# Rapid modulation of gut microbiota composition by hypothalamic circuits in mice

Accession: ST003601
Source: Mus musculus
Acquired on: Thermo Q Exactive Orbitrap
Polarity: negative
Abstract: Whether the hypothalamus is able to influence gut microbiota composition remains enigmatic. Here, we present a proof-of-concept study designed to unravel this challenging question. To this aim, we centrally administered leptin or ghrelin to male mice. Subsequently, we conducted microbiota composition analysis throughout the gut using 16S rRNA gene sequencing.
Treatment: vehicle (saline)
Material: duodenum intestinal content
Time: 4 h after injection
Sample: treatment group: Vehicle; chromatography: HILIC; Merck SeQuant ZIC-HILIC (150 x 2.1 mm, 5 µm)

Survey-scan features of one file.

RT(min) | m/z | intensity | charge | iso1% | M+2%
2.37 | 369.0652 | 4.0e5 | - | - | -
2.37 | 347.1351 | 3.7e5 | - | - | -
2.37 | 279.0143 | 3.6e5 | - | - | -
2.37 | 503.2135 | 3.6e5 | - | - | -
2.37 | 169.0153 | 3.5e5 | - | - | -
2.37 | 242.9470 | 2.1e5 | - | - | -
2.37 | 295.0494 | 2.0e5 | - | - | -
2.37 | 425.1816 | 2.0e5 | - | - | -
2.37 | 150.9815 | 1.7e5 | - | - | -
2.37 | 357.1015 | 1.6e5 | - | - | -
2.37 | 178.0004 | 1.6e5 | - | - | -
2.37 | 493.2447 | 1.4e5 | - | - | -
2.37 | 229.0097 | 8.5e4 | - | - | -
2.37 | 191.0207 | 8.3e4 | - | - | -
2.37 | 373.1508 | 7.4e4 | - | - | -
2.37 | 415.2345 | 6.2e4 | - | - | -
2.42 | 233.0129 | 5.7e5 | - | - | -
2.42 | 271.0470 | 5.4e5 | - | - | -
2.42 | 495.2233 | 5.0e5 | 1 | 26 | -
2.42 | 450.1980 | 3.3e5 | - | - | -
2.42 | 439.0706 | 3.3e5 | 1 | 24 | -
2.42 | 540.3359 | 2.9e5 | 1 | 33 | -
2.42 | 423.1790 | 2.9e5 | - | - | -
2.42 | 196.9844 | 2.4e5 | - | - | -
2.42 | 793.5054 | 2.1e5 | 1 | 54 | -
2.42 | 134.8663 | 1.8e5 | - | - | -
2.42 | 79.9567 | 1.7e5 | - | - | -
2.42 | 417.2138 | 1.6e5 | - | - | -
2.42 | 376.1801 | 1.5e5 | - | - | -
2.42 | 136.8643 | 1.1e5 | - | - | -
2.42 | 265.0387 | 1.0e5 | - | - | -
2.42 | 165.0315 | 7.8e4 | - | - | -
2.42 | 411.2029 | 7.6e4 | - | - | -
2.42 | 427.2340 | 7.1e4 | - | - | -
2.42 | 126.0319 | 5.5e4 | - | - | -
2.48 | 203.0205 | 5.2e5 | - | - | -
2.48 | 197.9762 | 5.0e5 | - | - | -
2.48 | 293.0513 | 3.9e5 | - | - | -
2.48 | 451.1976 | 3.5e5 | - | - | -
2.48 | 538.3198 | 3.0e5 | - | - | -
2.48 | 178.9666 | 2.8e5 | - | - | -
2.48 | 182.9976 | 2.7e5 | - | - | -
2.48 | 445.2078 | 2.7e5 | - | - | -
2.48 | 489.2129 | 2.1e5 | - | - | -
2.48 | 481.2080 | 2.0e5 | - | - | -
2.48 | 204.0883 | 1.9e5 | - | - | -
2.48 | 80.9653 | 1.7e5 | - | - | -
2.48 | 334.1330 | 1.3e5 | - | - | -
2.48 | 261.0251 | 1.3e5 | - | - | -
2.48 | 160.8981 | 4.5e4 | - | - | -
2.53 | 343.1626 | 9.7e5 | - | - | -
2.53 | 193.0149 | 6.6e5 | - | - | -
2.53 | 263.0431 | 1.7e5 | - | - | -
2.53 | 165.0233 | 1.7e5 | - | - | -
2.53 | 389.2187 | 1.3e5 | - | - | -
2.53 | 157.0153 | 1.2e5 | - | - | -
2.53 | 279.0357 | 1.1e5 | - | - | -
2.53 | 237.0255 | 1.1e5 | - | - | -
2.53 | 269.0449 | 7.7e4 | - | - | -
2.53 | 110.0260 | 3.9e4 | - | - | -
2.59 | 181.0551 | 9.1e5 | - | - | -
2.59 | 554.3163 | 9.0e5 | 1 | 33 | -
2.59 | 75.0089 | 7.8e5 | - | - | -
2.59 | 145.0518 | 7.4e5 | - | - | -
2.59 | 133.0155 | 7.3e5 | - | - | -
2.59 | 207.0516 | 7.3e5 | - | - | -
2.59 | 771.5202 | 6.8e5 | 1 | 36 | 27
2.59 | 105.0205 | 6.7e5 | - | - | -
2.59 | 271.0044 | 6.5e5 | - | - | -
2.59 | 142.0521 | 5.8e5 | - | - | -
2.59 | 431.2290 | 5.0e5 | 1 | 29 | -
2.59 | 285.0073 | 4.7e5 | - | - | -
2.59 | 169.0516 | 3.9e5 | - | - | -
2.59 | 83.0255 | 3.8e5 | - | - | -
2.59 | 221.0307 | 3.0e5 | - | - | -
2.59 | 224.0417 | 2.6e5 | - | - | -
2.59 | 401.2044 | 2.5e5 | - | - | -
2.59 | 545.2779 | 2.5e5 | - | - | -
2.59 | 440.2112 | 2.4e5 | - | - | -
2.59 | 427.1977 | 2.3e5 | - | - | -
2.59 | 249.0615 | 1.8e5 | - | - | -
2.59 | 102.0207 | 1.6e5 | - | - | -
2.59 | 368.1177 | 1.5e5 | - | - | -
2.59 | 306.1380 | 1.5e5 | - | - | -
2.59 | 113.0257 | 1.4e5 | - | - | -
2.59 | 509.2389 | 1.3e5 | - | - | -
2.59 | 284.0266 | 1.2e5 | - | - | -
2.59 | 145.0631 | 1.2e5 | - | - | -
2.59 | 127.0049 | 1.1e5 | - | - | -
2.59 | 116.9085 | 1.1e5 | - | - | -
2.59 | 474.1802 | 1.1e5 | - | - | -
2.59 | 386.1644 | 1.0e5 | - | - | -
2.59 | 508.2735 | 9.2e4 | - | - | -
2.59 | 325.1845 | 7.7e4 | - | - | -
2.59 | 177.0236 | 7.5e4 | - | - | -
2.59 | 172.0275 | 7.1e4 | - | - | -
2.59 | 138.9718 | 6.5e4 | - | - | -
2.59 | 391.2705 | 6.2e4 | - | - | -
2.59 | 140.0114 | 5.9e4 | - | - | -
2.59 | 114.9911 | 5.8e4 | - | - | -
2.64 | 352.1226 | 7.5e5 | 1 | 18 | -
2.64 | 168.0676 | 5.9e5 | - | - | -
2.64 | 82.9723 | 5.7e5 | - | - | -
2.64 | 190.0189 | 4.4e5 | - | - | -
2.64 | 130.9312 | 4.4e5 | - | - | -
2.64 | 409.0601 | 4.1e5 | - | - | -
2.64 | 254.0154 | 4.0e5 | - | - | -
2.64 | 647.3448 | 3.8e5 | 1 | 48 | -
2.64 | 181.0187 | 3.4e5 | - | - | -
2.64 | 223.0495 | 3.2e5 | - | - | -
2.64 | 202.0729 | 2.8e5 | - | - | -
2.64 | 163.0411 | 2.8e5 | - | - | -
2.64 | 103.0047 | 2.8e5 | - | - | -
2.64 | 510.2896 | 2.7e5 | - | - | -
2.64 | 499.2722 | 2.6e5 | - | - | -
2.64 | 217.0358 | 2.4e5 | - | - | -
2.64 | 395.0818 | 2.3e5 | - | - | -
2.64 | 84.0096 | 2.3e5 | - | - | -
2.64 | 144.9930 | 2.2e5 | - | - | -
2.64 | 245.9841 | 2.1e5 | - | - | -
2.64 | 137.0468 | 2.1e5 | - | - | -
2.64 | 96.0099 | 1.9e5 | - | - | -
2.64 | 126.0209 | 1.8e5 | - | - | -
2.64 | 82.9466 | 1.8e5 | - | - | -
2.64 | 144.0677 | 1.8e5 | - | - | -
2.64 | 354.1384 | 1.6e5 | - | - | -
2.64 | 237.0444 | 1.5e5 | - | - | -
2.64 | 492.2424 | 1.5e5 | - | - | -
2.64 | 139.0049 | 1.5e5 | - | - | -
2.64 | 84.9436 | 1.4e5 | - | - | -
2.64 | 403.1981 | 1.4e5 | - | - | -
2.64 | 767.4898 | 1.4e5 | - | - | -
2.64 | 362.1645 | 1.3e5 | - | - | -
2.64 | 112.9906 | 1.3e5 | - | - | -
2.64 | 124.0165 | 1.3e5 | - | - | -
2.64 | 225.0464 | 1.2e5 | - | - | -
2.64 | 137.0369 | 1.2e5 | - | - | -
2.64 | 390.1596 | 1.1e5 | - | - | -
2.64 | 68.2532 | 1.1e5 | - | - | -
2.64 | 140.0365 | 1.0e5 | - | - | -
2.64 | 203.0569 | 9.3e4 | - | - | -
2.64 | 166.0156 | 8.6e4 | - | - | -
2.64 | 72.9932 | 8.1e4 | - | - | -
2.64 | 432.2067 | 8.1e4 | - | - | -
2.64 | 159.0673 | 7.8e4 | - | - | -
2.64 | 69.0094 | 7.8e4 | - | - | -
2.64 | 156.0062 | 7.7e4 | - | - | -
2.64 | 114.0209 | 7.6e4 | - | - | -
2.64 | 408.2065 | 7.3e4 | - | - | -
2.64 | 745.5035 | 6.9e4 | - | - | -
2.64 | 348.1491 | 6.7e4 | - | - | -
2.64 | 100.0049 | 6.3e4 | - | - | -
2.64 | 434.2219 | 6.3e4 | - | - | -
2.64 | 125.0005 | 5.7e4 | - | - | -
2.69 | 206.9974 | 6.6e5 | - | - | -
2.69 | 188.0572 | 1.5e5 | - | - | -
2.69 | 84.9912 | 1.4e5 | - | - | -
2.69 | 175.0619 | 1.4e5 | - | - | -
2.69 | 431.1930 | 1.3e5 | - | - | -
2.69 | 167.0359 | 1.0e5 | - | - | -
2.69 | 609.3666 | 8.6e4 | - | - | -
2.69 | 178.0277 | 8.5e4 | - | - | -
2.69 | 134.0380 | 6.0e4 | - | - | -
2.69 | 153.0316 | 5.9e4 | - | - | -
2.75 | 182.9822 | 3.7e5 | - | - | -
2.75 | 419.2288 | 2.8e5 | 1 | 21 | -
2.75 | 73.9707 | 1.3e5 | - | - | -
2.80 | 179.0029 | 7.4e5 | - | - | -
2.80 | 190.0730 | 7.1e5 | - | - | -
2.80 | 134.0504 | 6.4e5 | - | - | -
2.80 | 233.0128 | 4.0e5 | - | - | -
2.80 | 138.0571 | 3.0e5 | - | - | -
2.80 | 164.0132 | 2.8e5 | - | - | -
2.80 | 507.2232 | 2.6e5 | - | - | -
2.80 | 257.0779 | 2.4e5 | - | - | -
2.80 | 244.0288 | 1.7e5 | - | - | -
2.80 | 308.0986 | 1.6e5 | 1 | 34 | -
2.80 | 371.1356 | 1.3e5 | - | - | -
2.80 | 166.0101 | 9.9e4 | - | - | -
2.80 | 174.0418 | 9.7e4 | - | - | -
2.80 | 160.8431 | 8.5e4 | - | - | -
2.80 | 129.0333 | 6.9e4 | - | - | -
2.80 | 309.1378 | 5.5e4 | - | - | -
2.86 | 215.1041 | 4.1e5 | - | - | -
2.86 | 132.8691 | 3.7e5 | - | - | -
2.86 | 328.1878 | 3.7e5 | 1 | 18 | -
2.86 | 287.0077 | 3.6e5 | - | - | -
2.86 | 443.1924 | 1.6e5 | - | - | -
2.86 | 191.0319 | 1.4e5 | - | - | -
2.86 | 187.0257 | 1.2e5 | - | - | -
2.86 | 411.1121 | 1.1e5 | - | - | -
2.86 | 162.8403 | 9.4e4 | - | - | -
2.86 | 195.0696 | 6.2e4 | - | - | -
2.86 | 118.0523 | 5.9e4 | - | - | -
2.86 | 135.0212 | 4.9e4 | - | - | -
2.86 | 137.0003 | 4.9e4 | - | - | -
2.86 | 151.9999 | 4.1e4 | - | - | -
2.86 | 358.1627 | 3.9e4 | - | - | -
2.91 | 344.0399 | 7.8e5 | - | - | -
2.91 | 401.1817 | 3.2e5 | 1 | 28 | -
